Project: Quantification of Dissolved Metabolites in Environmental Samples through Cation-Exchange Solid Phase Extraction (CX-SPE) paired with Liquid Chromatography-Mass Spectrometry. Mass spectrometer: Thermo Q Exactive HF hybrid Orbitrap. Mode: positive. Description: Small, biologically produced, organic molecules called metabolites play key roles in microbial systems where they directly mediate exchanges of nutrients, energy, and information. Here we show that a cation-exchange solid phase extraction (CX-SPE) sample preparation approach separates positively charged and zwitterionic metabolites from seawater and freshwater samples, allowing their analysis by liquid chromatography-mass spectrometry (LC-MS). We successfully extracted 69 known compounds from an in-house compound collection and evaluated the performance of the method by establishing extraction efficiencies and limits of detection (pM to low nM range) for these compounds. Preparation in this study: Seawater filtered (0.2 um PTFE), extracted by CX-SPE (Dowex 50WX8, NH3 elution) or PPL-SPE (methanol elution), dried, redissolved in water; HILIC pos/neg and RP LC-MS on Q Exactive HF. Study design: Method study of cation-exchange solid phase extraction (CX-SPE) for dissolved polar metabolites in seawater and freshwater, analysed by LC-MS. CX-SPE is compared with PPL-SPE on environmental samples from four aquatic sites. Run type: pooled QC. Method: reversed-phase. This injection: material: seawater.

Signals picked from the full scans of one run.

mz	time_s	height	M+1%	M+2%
102.034	37	6.5e7	-	-
110.020	37	2.7e7	-	-
110.522	37	2.0e6	-	-
138.995	37	1.4e6	-	-
109.023	37	1.1e6	-	-
145.035	38	8.9e7	-	-
125.986	38	2.1e7	-	-
190.979	38	1.8e7	-	-
154.990	38	1.5e7	-	-
180.951	38	1.5e7	-	-
182.033	38	1.4e7	-	-
97.992	38	1.3e7	-	-
176.013	38	1.3e7	-	-
118.065	38	1.3e7	6	-
182.948	38	1.3e7	-	-
148.018	38	1.1e7	-	-
150.014	38	1.1e7	-	-
192.976	38	1.0e7	12	-
110.009	38	9.7e6	-	-
172.956	38	9.1e6	-	-
192.062	38	8.3e6	9	11
111.021	38	6.6e6	-	-
182.985	38	6.2e6	4	14
113.964	38	6.0e6	-	-
141.051	38	6.0e6	-	-
184.030	38	5.7e6	-	-
184.946	38	4.7e6	-	-
208.039	38	4.4e6	-	-
196.961	38	3.8e6	-	-
111.039	38	3.5e6	-	-
149.953	38	3.5e6	-	-
213.983	38	2.7e6	-	-
221.977	38	2.2e6	-	-
112.018	38	2.0e6	-	-
223.974	38	2.0e6	-	-
168.016	38	1.9e6	-	-
169.046	38	1.8e6	-	-
274.993	38	1.7e6	-	-
147.031	38	1.6e6	-	-
139.988	38	1.6e6	-	-
100.113	38	1.5e6	-	-
186.943	38	1.5e6	-	-
98.512	38	1.4e6	-	-
259.016	38	1.4e6	-	-
184.944	38	1.3e6	-	-
95.502	38	1.1e6	-	-
103.508	38	1.1e6	-	-
141.959	38	1.0e6	-	-
131.534	38	9.5e5	-	-
296.928	38	9.1e5	-	-
294.931	38	9.0e5	-	-
305.963	38	8.9e5	-	-
109.522	38	8.7e5	-	-
273.904	38	8.2e5	-	-
239.984	38	8.0e5	-	-
137.988	38	7.7e5	-	-
196.017	38	7.4e5	-	-
180.044	38	6.8e5	-	-
323.091	38	6.7e5	-	-
275.901	38	6.5e5	-	-
152.995	38	6.1e5	-	-
223.031	38	5.8e5	-	-
225.973	38	5.7e5	-	-
169.977	38	5.5e5	-	-
233.960	38	1.2e7	-	-
235.957	38	5.1e6	-	-
159.017	38	2.6e6	-	-
254.987	38	1.7e6	-	-
249.937	38	1.6e6	-	-
244.958	38	9.8e5	-	-
246.955	38	8.8e5	-	-
260.936	38	8.5e5	-	-
270.964	38	7.8e5	-	-
165.985	38	5.2e5	-	-
198.965	38	6.5e5	-	-
234.826	39	7.2e5	-	-
217.894	39	5.6e5	-	-
168.966	39	1.7e6	-	-
292.785	39	1.2e6	-	-
294.782	39	8.6e5	-	-
350.744	39	8.2e5	-	-
352.741	39	7.1e5	-	-
290.788	39	6.7e5	-	-
275.853	39	5.0e5	-	-
408.702	39	5.2e5	-	-
256.821	40	4.6e6	-	-
254.824	40	3.5e6	-	-
314.779	40	2.8e6	-	-
196.865	40	2.6e6	-	-
198.862	40	2.5e6	-	-
258.818	40	2.0e6	-	-
372.738	40	1.9e6	-	-
138.907	40	1.9e6	-	-
316.777	40	1.8e6	-	-
312.782	40	1.7e6	-	-
374.735	40	1.6e6	-	-
430.697	40	1.5e6	-	-
198.957	40	1.4e6	-	-
140.904	40	1.4e6	-	-
96.922	40	1.4e6	-	-
